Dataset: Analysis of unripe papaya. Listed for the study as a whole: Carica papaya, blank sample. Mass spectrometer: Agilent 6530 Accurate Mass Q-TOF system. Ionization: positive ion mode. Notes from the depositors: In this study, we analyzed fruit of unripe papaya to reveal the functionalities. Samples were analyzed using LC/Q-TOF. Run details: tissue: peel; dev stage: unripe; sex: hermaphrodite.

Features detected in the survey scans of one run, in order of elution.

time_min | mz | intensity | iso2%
16.29 | 124.964 | 1.2e3 | -
16.30 | 491.346 | 1.6e3 | -
16.30 | 959.966 | 1.2e3 | -
16.33 | 154.966 | 1.3e3 | -
16.33 | 109.943 | 1.5e3 | -
16.33 | 182.982 | 1.6e3 | -
16.33 | 111.984 | 1.5e3 | -
16.34 | 99.926 | 1.5e3 | -
16.35 | 112.958 | 1.2e3 | -
16.36 | 117.935 | 1.2e3 | -
16.38 | 186.960 | 1.2e3 | -
16.43 | 182.980 | 2.0e3 | -
16.50 | 420.187 | 1.2e3 | -
16.51 | 150.045 | 1.3e3 | -
16.52 | 446.201 | 2.4e3 | -
16.52 | 147.043 | 2.1e3 | -
16.52 | 121.138 | 1.3e3 | -
16.52 | 505.244 | 1.2e3 | -
16.55 | 414.211 | 1.1e3 | -
16.57 | 418.133 | 1.3e3 | -
16.58 | 157.965 | 1.4e3 | -
16.60 | 193.143 | 2.7e3 | -
16.60 | 245.187 | 1.2e3 | -
16.60 | 319.205 | 2.1e3 | -
16.61 | 114.091 | 1.4e3 | -
16.61 | 182.979 | 1.6e3 | -
16.62 | 140.955 | 2.3e3 | -
16.62 | 111.984 | 1.5e3 | -
16.62 | 319.208 | 1.9e3 | -
16.63 | 117.091 | 1.3e3 | -
16.65 | 150.047 | 1.3e3 | -
16.67 | 446.201 | 1.4e3 | -
16.69 | 59.050 | 1.6e3 | -
16.69 | 87.925 | 1.5e3 | -
16.72 | 117.091 | 1.4e3 | -
16.74 | 147.043 | 2.7e3 | -
16.75 | 655.416 | 1.4e3 | -
16.75 | 182.979 | 1.8e3 | -
16.75 | 493.362 | 1.6e3 | -
16.76 | 247.185 | 2.0e3 | -
16.77 | 238.180 | 1.2e3 | -
16.83 | 238.071 | 2.6e3 | -
16.84 | 130.967 | 1.4e3 | -
16.90 | 340.208 | 1.2e3 | -
16.90 | 88.932 | 1.2e3 | -
16.91 | 340.213 | 1.3e3 | -
16.92 | 117.935 | 1.2e3 | -
16.96 | 177.054 | 1.6e3 | -
16.97 | 506.258 | 2.7e3 | -
16.98 | 113.963 | 1.3e3 | -
17.01 | 194.082 | 2.0e3 | -
17.01 | 157.965 | 1.4e3 | -
17.02 | 150.045 | 1.3e3 | -
17.02 | 182.978 | 1.3e3 | -
17.03 | 136.075 | 1.4e3 | -
17.06 | 382.172 | 1.4e3 | -
17.06 | 114.091 | 1.1e3 | -
17.06 | 121.138 | 1.6e3 | -
17.08 | 99.926 | 1.3e3 | -
17.09 | 328.711 | 1.4e3 | -
17.11 | 182.983 | 1.6e3 | -
17.11 | 328.715 | 1.2e3 | -
17.12 | 140.953 | 3.0e3 | -
17.13 | 113.963 | 1.2e3 | -
17.15 | 114.092 | 1.2e3 | -
17.15 | 112.955 | 1.2e3 | -
17.21 | 779.196 | 3.0e3 | -
17.21 | 811.135 | 2.1e3 | -
17.21 | 230.101 | 1.5e3 | -
17.21 | 419.253 | 1.9e3 | -
17.21 | 59.050 | 1.4e3 | -
17.21 | 157.966 | 1.3e3 | -
17.22 | 795.172 | 1.4e3 | -
17.22 | 760.227 | 1.5e3 | -
17.23 | 406.070 | 1.4e3 | -
17.23 | 128.952 | 1.8e3 | -
17.23 | 466.106 | 1.2e3 | -
17.23 | 613.167 | 1.6e3 | -
17.23 | 406.077 | 1.3e3 | -
17.23 | 780.204 | 1.1e3 | -
17.24 | 113.962 | 1.6e3 | -
17.24 | 150.046 | 1.8e3 | -
17.24 | 847.114 | 1.8e3 | 47
17.25 | 779.200 | 2.5e3 | -
17.26 | 256.187 | 1.5e3 | -
17.28 | 99.924 | 1.2e3 | -
17.28 | 59.050 | 1.3e3 | -
17.29 | 532.346 | 2.8e3 | -
17.29 | 121.139 | 1.5e3 | -
17.29 | 238.176 | 1.4e3 | -
17.31 | 267.182 | 1.4e3 | -
17.32 | 267.179 | 1.3e3 | -
17.33 | 371.716 | 2.1e3 | -
17.35 | 371.713 | 2.5e3 | -
17.35 | 77.502 | 1.5e3 | -
17.36 | 266.678 | 1.8e3 | -
17.37 | 492.351 | 1.8e3 | -
17.38 | 256.190 | 1.4e3 | -
17.39 | 109.944 | 1.2e3 | -
17.40 | 371.212 | 2.5e3 | -
